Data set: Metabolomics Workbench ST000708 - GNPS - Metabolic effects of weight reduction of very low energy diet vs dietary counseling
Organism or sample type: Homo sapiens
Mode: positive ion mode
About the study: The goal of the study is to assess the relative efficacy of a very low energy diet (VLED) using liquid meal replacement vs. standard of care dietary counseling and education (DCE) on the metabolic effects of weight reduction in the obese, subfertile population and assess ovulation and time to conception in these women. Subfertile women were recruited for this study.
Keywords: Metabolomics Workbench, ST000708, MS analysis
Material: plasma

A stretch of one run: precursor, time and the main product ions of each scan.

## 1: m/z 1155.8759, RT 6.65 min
- 782.5565|100
- 783.5808|57
- 790.5831|44
- 761.5860|34
- 768.6053|30
- 599.5037|29
- 1126.2975|28
- 768.5673|26
- 723.4987|19
- 184.0736|18
- 760.6057|17
- 769.6065|13
- 760.5742|11
- 770.5798|10

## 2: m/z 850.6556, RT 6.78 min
- 790.4943|100
- 792.5869|67
- 751.5419|61
- 788.4885|39
- 750.5443|28
- 789.4984|16
- 362.2689|15
- 184.0735|11
- 361.2769|11
- 809.5799|11
- 609.5565|11
- 808.6026|10
- 790.4435|8
- 790.5409|8

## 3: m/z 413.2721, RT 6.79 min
- 413.2682|100
- 319.1942|46
- 320.2001|23
- 301.1456|2
- 301.1322|2
- 322.2043|2
- 321.2113|1
- 311.3033|1
- 324.2341|1
- 125.0004|1
- 181.0283|1
- 86.0965|1
- 323.2216|1
- 163.0120|1

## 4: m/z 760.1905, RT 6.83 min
- 184.0732|100
- 371.0991|33
- 355.0711|32
- 429.0941|10
- 758.1345|6
- 281.0541|6
- 223.0661|4
- 341.0246|3
- 223.0520|3

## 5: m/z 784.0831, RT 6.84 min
- 184.0723|100
- 184.0865|15
- 726.5168|10
- 124.9987|8

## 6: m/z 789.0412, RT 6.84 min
- 184.0722|100
- 185.0752|31
- 186.0771|13
- 124.9991|5
- 786.1108|3

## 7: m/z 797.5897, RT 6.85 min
- 786.5952|100
- 184.0712|34
- 625.5110|12
- 749.5076|10
- 787.6061|7
- 185.0760|4
- 787.5687|3
- 603.5299|2
- 656.5535|2

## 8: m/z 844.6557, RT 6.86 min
- 786.5950|100
- 184.0724|14

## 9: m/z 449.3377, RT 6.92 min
- 449.3359|100
- 59.0638|65

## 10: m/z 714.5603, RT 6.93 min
- 337.2741|100
- 378.2764|54
- 573.5206|34
- 460.2823|7
- 280.3004|4
- 293.2833|4
- 696.5315|4

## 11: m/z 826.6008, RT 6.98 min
- 826.6069|100
- 768.5550|47
- 627.5311|44
- 341.3045|5
- 766.5127|4
- 184.0709|3
- 603.5250|3
- 544.3359|2
- 769.5776|2
- 723.4882|2
- 739.5563|1
- 739.5379|1
- 723.4570|1
- 727.5530|1

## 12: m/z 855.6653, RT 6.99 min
- 768.5504|100
- 627.5320|89
- 855.6561|61
- 797.6330|10
- 341.3049|7
